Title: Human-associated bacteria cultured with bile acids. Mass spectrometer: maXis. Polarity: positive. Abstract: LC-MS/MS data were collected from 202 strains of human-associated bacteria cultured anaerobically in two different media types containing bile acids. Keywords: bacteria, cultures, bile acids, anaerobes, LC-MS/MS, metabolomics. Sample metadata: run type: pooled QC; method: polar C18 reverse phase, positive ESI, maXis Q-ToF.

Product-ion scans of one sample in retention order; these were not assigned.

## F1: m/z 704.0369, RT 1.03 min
80.9476:9 83.0594:16 84.9140:10 86.0969:12 187.1448:16 193.0172:13 232.0921:11 260.9159:6 319.2173:7 340.8441:7 349.1039:12 359.9057:6 368.7773:8 461.8328:11 472.8574:6 503.8627:6 510.7980:9 517.7090:5 541.8411:8 582.0226:8 584.7960:7 584.8637:11 587.9995:6 589.9202:10 602.0191:33 603.0131:8 609.6457:6 612.7416:14 644.0107:100 645.0142:27

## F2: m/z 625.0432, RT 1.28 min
289.9451:1 331.9539:2 351.9600:1 353.9567:1 393.9717:4 413.9749:2 415.9757:2 455.9855:3 475.9947:4 477.9907:7 478.9888:1 540.0057:15 541.0078:2 558.0157:5 622.0296:100 623.0321:18

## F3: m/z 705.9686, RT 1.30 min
83.0606:18 84.9083:5 226.0420:11 321.9785:12 324.8019:7 337.9825:6 343.8105:7 372.8138:6 424.8659:8 455.9746:7 463.1476:8 529.1063:6 538.8534:5 548.7097:7 573.9286:6 602.0280:34 604.8209:6 609.8219:6 613.6708:6 615.6790:6 616.8156:7 619.9578:5 623.7422:7 624.8522:5 644.0088:100 645.0062:15 685.9713:5 705.9684:17

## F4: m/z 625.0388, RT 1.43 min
331.9559:2 351.9597:1 393.9691:2 413.9756:2 415.9740:1 455.9871:2 475.9932:3 477.9902:5 540.0067:12 541.0092:2 558.0158:4 622.0287:100 623.0314:18

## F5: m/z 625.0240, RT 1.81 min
331.9554:2 351.9583:2 393.9704:4 413.9782:2 415.9737:2 455.9860:3 475.9920:3 477.9883:4 540.0058:14 541.0089:2 558.0174:4 622.0285:100 623.0330:19

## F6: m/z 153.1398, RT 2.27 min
82.9459:4 85.0400:6 94.0616:5 96.0799:6 97.0872:5 98.0842:6 105.0086:7 105.0317:5 111.0928:7 118.9239:6 123.0931:6 134.9410:5 153.1384:100

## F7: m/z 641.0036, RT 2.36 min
112.0472:24 212.9981:31 244.1282:21 272.9938:23 289.0325:29 316.8277:27 383.1572:21 432.7980:23 434.8141:17 444.1728:25 456.1273:22 457.8975:22 458.0367:29 460.1477:27 476.6653:37 481.0587:17 484.9666:17 497.1017:20 499.4680:24 503.7857:20 522.0065:17 532.0801:28 536.8992:25 537.7287:30 540.0046:41 567.2799:22 567.3723:22 580.9033:20 592.8362:22 602.0189:100 603.4619:23 604.9355:19 613.8110:23 622.0259:41 623.0370:19 635.9294:22

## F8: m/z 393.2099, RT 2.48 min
120.9733:6 124.8728:6 135.0056:4 142.0040:4 193.0575:5 214.8741:3 221.0941:6 228.9634:10 240.8708:4 247.9362:5 255.9834:8 258.8889:5 262.9548:7 267.1125:7 277.9565:6 286.9333:4 302.9373:5 308.9060:6 310.0154:6 317.0415:6 331.2117:6 340.9502:5 346.9733:4 359.8116:10 391.0932:6 393.2111:100

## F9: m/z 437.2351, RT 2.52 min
115.9570:6 153.0273:10 162.9968:6 174.9850:9 190.9537:5 199.0377:5 269.8853:9 285.9140:10 299.0563:6 322.9265:5 324.3990:7 324.8393:5 329.0023:7 335.0690:6 356.9418:6 360.9910:8 378.9541:6 399.0191:7 418.9850:5 434.3305:8 437.2376:100

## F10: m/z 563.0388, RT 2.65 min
92.0470:4 108.0434:4 116.0285:1 117.0360:1 118.0349:1 124.0882:2 156.0120:28 157.0135:3 158.0052:3 186.0289:1 204.0450:2 271.0329:20 273.0323:3 279.0925:8 280.0975:2 293.0140:100 294.0174:15 295.0124:13 295.1994:1 308.0326:1 308.9786:6 309.9859:3 311.0201:2 315.9910:2 326.9910:5 327.6919:1 327.9962:2 344.9990:16 345.9993:2 347.0035:3 348.9986:1 363.0121:23 364.0101:2 365.0128:2 366.0117:2 371.0692:1

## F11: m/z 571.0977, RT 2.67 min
124.0865:1 156.0126:2 204.0453:2 226.0269:4 279.0901:6 293.0142:16 294.0200:1 295.0074:2 301.0731:100 302.0756:15 303.0733:5 304.0714:1 311.0260:1 319.0820:1 345.0025:1 363.0079:3

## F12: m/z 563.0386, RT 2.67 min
108.0395:4 122.0704:4 124.0866:12 156.0102:9 158.0144:4 186.0329:5 189.0840:3 204.0436:18 217.9675:5 231.9920:3 271.0408:4 272.0049:4 279.0905:27 280.0939:8 281.0942:11 293.0141:100 293.2087:3 294.0150:10 295.0125:13 298.0681:3 301.0695:5 308.9792:16 310.9714:3 318.0451:3 326.9938:6 344.9953:26 346.0069:4 363.0113:20 364.0076:6 365.0033:7 371.0711:3 402.8671:3 457.9711:4 503.9649:5 539.0707:4 548.0839:3

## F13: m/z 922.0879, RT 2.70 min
136.0762:5 140.9723:5 280.9424:4 285.2242:5 293.0200:5 294.0195:5 299.1020:6 301.0745:100 302.0746:12 303.0829:9 304.1191:6 323.0788:5 494.7935:6 504.5407:5 504.9504:5 511.2130:4 516.8718:4 531.0009:4 577.4083:4 602.8449:4 610.9408:6 620.9697:6 622.0305:13 628.8458:6 635.9784:4 686.8480:5 697.9630:4 701.1908:5 729.0492:6 732.5437:5 743.9193:6 758.3793:4 759.9724:7 792.9658:4 813.9405:5 866.8770:4

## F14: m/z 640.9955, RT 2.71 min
129.0672:38 136.9250:38 237.1230:36 267.0271:42 279.0869:44 310.7624:37 319.1150:36 323.0476:33 372.0302:34 382.9694:39 388.0073:35 393.9718:34 404.9646:30 415.0385:38 433.8665:35 436.9331:58 448.9731:33 463.7336:46 498.9275:35 500.0153:40 502.9864:37 508.9487:51 509.0229:37 540.0063:37 550.7562:37 551.0852:34 561.0023:37 568.9166:38 598.8799:29 599.9552:38 602.0175:70 603.0187:30 605.0635:33 620.1682:41 638.1742:62 640.9933:100

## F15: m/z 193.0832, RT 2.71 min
95.0509:6 107.0489:55 108.0478:8 120.0821:5 132.9783:4 135.0440:100 136.0452:7 141.9093:3 147.9683:6 149.9073:7 149.9654:5 153.0003:8 153.9737:6 171.9843:13 188.0145:5 188.9232:6

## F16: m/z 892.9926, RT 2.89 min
156.0125:45 285.0208:69 286.0209:16 287.0193:50 307.0031:32 307.9877:11 309.0013:10 322.9685:16 324.9533:12 328.9835:57 340.9754:15 342.9735:8 358.9891:46 360.9872:20 376.9977:66 377.9967:16 378.9929:31 380.0015:9 473.9826:8 482.9815:8 483.9870:21 484.4771:13 606.9836:35 607.9861:13 608.9831:27 609.9792:8 610.9928:8 611.9988:13 624.9908:100 625.9929:23 626.9882:59 627.9915:30 628.9953:28 629.9884:9 646.9887:11 648.9677:12

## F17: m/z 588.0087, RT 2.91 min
156.0129:10 157.0106:3 159.0128:2 188.9928:2 285.0193:16 287.0189:2 301.0721:6 302.0667:3 306.7870:2 307.0030:100 308.0052:6 308.8977:2 309.0023:9 310.9978:2 312.9966:2 322.9601:2 323.9688:2 324.9479:3 325.0119:4 358.2608:2 358.9803:6 376.9937:7 378.9869:2 389.4578:2 450.8935:2 454.9430:2 456.9197:2 467.0272:2 469.4797:2 485.2640:2 508.8828:2 516.9343:2 535.2745:2 543.0638:2 558.0245:2 571.1600:2

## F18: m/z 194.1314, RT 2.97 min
77.0403:5 79.0553:4 80.0487:5 84.9602:8 90.9053:6 90.9495:4 92.9010:4 93.0697:4 95.0485:6 95.0863:5 97.0654:4 105.0670:3 107.0495:84 117.0252:5 123.9667:5 132.9578:3 135.0430:100 136.0475:4 136.9333:5 137.0510:3 139.0297:4 147.0752:4 155.0797:14 160.0043:3 162.0435:4 169.1317:5 170.9262:6 171.0150:7 177.1079:6

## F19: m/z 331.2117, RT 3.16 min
84.9604:21 111.0098:13 131.0817:8 139.8855:8 150.0325:8 151.8921:12 160.9292:9 182.9307:9 185.0153:13 188.0317:10 189.0815:5 190.9611:16 211.0668:10 214.9310:6 216.0445:7 227.0521:10 229.0270:11 242.9239:11 255.9980:14 263.9953:12 265.9098:10 268.8698:8 289.1422:7 290.0347:10 318.9420:8 329.1736:8 331.2097:100

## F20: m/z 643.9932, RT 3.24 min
80.9480:36 189.0233:39 261.1475:25 298.9896:34 328.9012:29 347.2152:31 390.8545:61 392.8823:36 405.0263:30 421.0928:28 426.7010:31 430.9459:26 439.0066:34 442.9267:30 469.9294:23 485.9394:35 489.4951:36 492.9132:28 498.9121:43 499.0737:38 508.9762:38 510.9608:32 515.1508:24 546.4962:32 548.6926:25 554.8879:19 554.9797:24 564.8954:29 571.9202:38 574.2883:29 594.9138:25 602.0202:100 603.0372:41 612.6259:23 622.0438:44 637.9740:28

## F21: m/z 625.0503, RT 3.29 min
289.9422:1 331.9560:1 333.9496:1 351.9602:2 393.9693:3 413.9772:3 415.9713:1 455.9884:3 475.9932:3 477.9872:6 540.0060:13 541.0085:2 558.0192:5 622.0290:100 623.0326:18

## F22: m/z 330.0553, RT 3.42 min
82.0509:33 109.0312:38 140.0203:43 152.0058:45 155.0739:30 156.0098:100 161.0149:24 176.9581:32 184.9640:33 192.0975:36 197.0779:26 199.0185:22 212.8433:26 213.9852:20 224.9140:57 230.9984:28 240.0172:33 241.0661:34 247.0609:45 258.9525:55 264.0107:24 264.9218:33 278.0351:26 286.9335:23 291.1147:29 292.9769:30 301.0621:28 303.0366:24 305.0099:28 305.8553:33 306.1062:39 311.0894:57 326.9722:32

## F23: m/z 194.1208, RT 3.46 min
77.0405:9 79.0580:6 80.0491:8 82.0666:6 107.0504:51 115.0103:6 126.0787:7 134.8948:6 135.0444:100 136.0569:6 148.0543:6 170.9648:7 183.9107:5 188.9277:8 192.1057:5 194.1192:11

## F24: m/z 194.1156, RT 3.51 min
80.9457:4 86.9734:5 96.9386:5 105.0733:3 106.0728:3 107.0500:60 108.0550:10 118.0434:5 118.9277:5 119.0204:4 124.0761:4 131.9226:6 135.0128:5 135.0443:100 135.9289:4 136.0477:14 150.9314:5 152.1118:8 152.9342:5 154.9409:3 167.9153:4 180.9096:3 186.9401:4 194.1190:5

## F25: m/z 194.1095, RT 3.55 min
95.0854:4 98.9847:6 106.9503:4 107.0477:26 113.9638:5 123.0598:5 124.0496:4 135.0439:100 136.0476:11 136.9333:4 137.0546:12 140.9608:3 141.0687:5 141.9730:3 149.0259:5 152.0583:5 152.9061:5 153.9500:5 163.0810:4 164.9818:5 167.9367:5 168.1299:5 170.9421:3 172.9597:8 173.9317:4

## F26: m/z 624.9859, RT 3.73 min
289.9439:1 331.9528:1 351.9601:1 393.9715:3 413.9763:2 415.9747:2 455.9876:3 475.9937:3 477.9903:6 540.0057:15 541.0099:2 558.0162:6 622.0290:100 623.0320:19

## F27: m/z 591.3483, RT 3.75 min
84.0821:1 91.0529:2 105.0695:4 106.0728:1 117.0696:6 166.9466:1 179.0876:2 193.1065:1 205.1032:1 206.1002:1 233.1332:17 234.1330:3 277.9822:1 278.1907:100 279.1933:16 280.1968:2 539.9896:1

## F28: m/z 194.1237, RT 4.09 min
77.0393:7 85.9466:8 100.9927:7 105.0481:8 107.0492:32 108.0534:6 114.9740:14 117.9915:6 118.0399:9 118.9506:12 124.1095:8 130.9666:9 131.9208:7 134.9644:9 135.0447:100 136.0500:28 138.0080:11 149.1119:15 149.9621:6 150.9335:7 152.9543:6 158.9369:8 168.9479:7 172.9509:7

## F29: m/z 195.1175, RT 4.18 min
81.9341:8 85.9446:9 91.0551:7 100.9512:7 100.9888:6 107.0489:100 108.0567:7 116.9920:9 134.8896:7 135.0453:88 136.0470:6 146.0928:7 148.0075:7 153.0574:10 154.0742:7 156.9623:7 166.8607:7 188.9268:6

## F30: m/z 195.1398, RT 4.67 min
81.9607:9 84.9624:13 87.8837:5 107.0504:34 110.9761:10 118.9224:7 121.0900:11 131.9744:9 135.0458:100 136.0499:9 140.0027:10 141.9701:9 146.0358:11 149.0448:9 150.9449:8 151.0328:11 170.9129:8 170.9576:10 171.9651:10 180.9061:10 192.9796:8

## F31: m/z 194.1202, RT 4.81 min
82.9374:7 84.9596:6 90.9023:5 98.9869:6 107.0486:38 108.0533:7 109.0697:5 112.9246:6 113.9405:13 114.9100:7 118.9242:6 118.9502:5 123.1016:4 123.9642:3 132.9185:6 133.1014:4 134.0683:5 135.0445:100 136.0480:6 141.0099:6 150.9111:5 151.0530:4 152.9833:8 168.9882:7 169.9232:4 174.0648:5 181.1321:6

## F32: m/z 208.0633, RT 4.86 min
84.9618:100 97.9714:23 116.0040:30 121.0816:16 131.9305:25 137.9148:27 144.0518:29 145.9769:29 150.0612:19 156.0822:37 165.1167:36 168.9525:19 181.1387:30 183.1563:34 184.1187:23 184.9717:29 186.9630:31 191.9518:25 201.0197:25 204.9828:19 205.1946:34

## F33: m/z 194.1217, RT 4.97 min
81.0727:10 89.0219:10 98.0616:8 98.0717:10 105.9653:14 106.8888:12 107.0498:87 112.9944:14 115.0252:13 133.0678:12 134.9684:9 135.0445:100 136.9289:8 136.9570:10 150.9799:8 160.9108:12 164.0529:9 168.9250:9 188.0612:12 194.1182:9

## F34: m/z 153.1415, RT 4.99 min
78.9985:7 82.0662:11 85.0322:7 90.9409:9 96.0813:23 109.9889:4 113.0072:7 136.0743:5 153.1395:100

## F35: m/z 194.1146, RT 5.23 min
102.9696:5 103.0109:8 107.0492:55 108.0508:10 113.9098:5 113.9634:4 115.0199:8 118.0659:5 129.9568:5 132.9776:6 135.0433:100 136.0507:8 150.9154:6 152.0205:6 152.0945:6 152.9044:5 152.9356:4 154.0721:10 160.9964:3 165.1060:3 168.9434:5 169.0630:5 169.9267:5 184.9229:6 186.0204:4 192.1781:6 194.1171:20

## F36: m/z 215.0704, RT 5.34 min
84.9591:28 84.9953:41 85.9645:28 92.9015:31 98.9875:28 100.9927:29 113.9647:27 114.9734:43 116.9746:23 116.9987:28 118.0000:20 121.0182:34 129.0501:27 130.9762:29 131.9289:83 133.9281:66 141.0043:49 148.9448:22 149.9377:100 151.9395:40 156.0793:26 166.9650:32 168.0800:26 184.1166:31 185.1148:30 190.0459:34 194.1033:20 195.0648:48 212.8996:23 213.1129:27

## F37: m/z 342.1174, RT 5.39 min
158.0999:1 212.1089:3 260.0344:2 268.0973:100 269.1013:19 286.1073:6 298.0840:1 305.0801:5 313.1363:2 314.0890:8 314.1346:1 319.1012:4 326.0465:2 327.0818:4 328.1021:11 329.0370:1 329.1060:1 330.0284:2 332.0287:1 333.1119:5 334.0964:3 340.0498:1 340.1325:3 342.1150:16

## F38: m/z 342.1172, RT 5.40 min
184.1159:1 212.1060:2 264.7573:1 268.0972:100 269.1013:15 270.1034:2 277.3172:1 285.1024:2 286.1053:8 294.1003:1 298.0717:2 305.0822:3 313.1277:3 314.0845:9 315.0913:1 316.0855:2 319.0986:5 326.0432:3 327.0799:2 328.1033:17 329.1161:1 332.0241:2 333.1140:7 334.0583:1 334.1009:3 335.0975:1 339.1205:1 340.0828:1 340.1323:1 342.1191:20

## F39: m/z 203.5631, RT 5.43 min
84.9628:98 98.9863:44 101.9486:53 103.0061:75 104.0116:64 116.9722:36 126.9702:56 128.1067:77 128.9512:55 130.9338:64 132.0063:73 132.9684:55 136.9276:55 150.1010:64 157.9759:50 158.9611:39 161.9412:44 184.1112:78 189.0657:41 189.0942:55 189.7817:72 189.8223:33 189.8808:33 189.9288:36 192.0340:78 197.9451:80 201.0831:56 201.2359:100

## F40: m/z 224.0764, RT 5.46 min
84.9559:51 91.0557:46 96.9372:40 98.9886:37 101.9499:35 103.0043:42 113.9692:68 114.9622:34 116.9306:41 137.9679:34 143.9958:23 159.9697:31 160.1105:35 165.1262:49 172.1141:36 177.0557:25 179.9635:29 184.1114:100 185.9229:43 199.9980:33 210.9490:60 212.1054:98 213.0671:34 213.1127:40
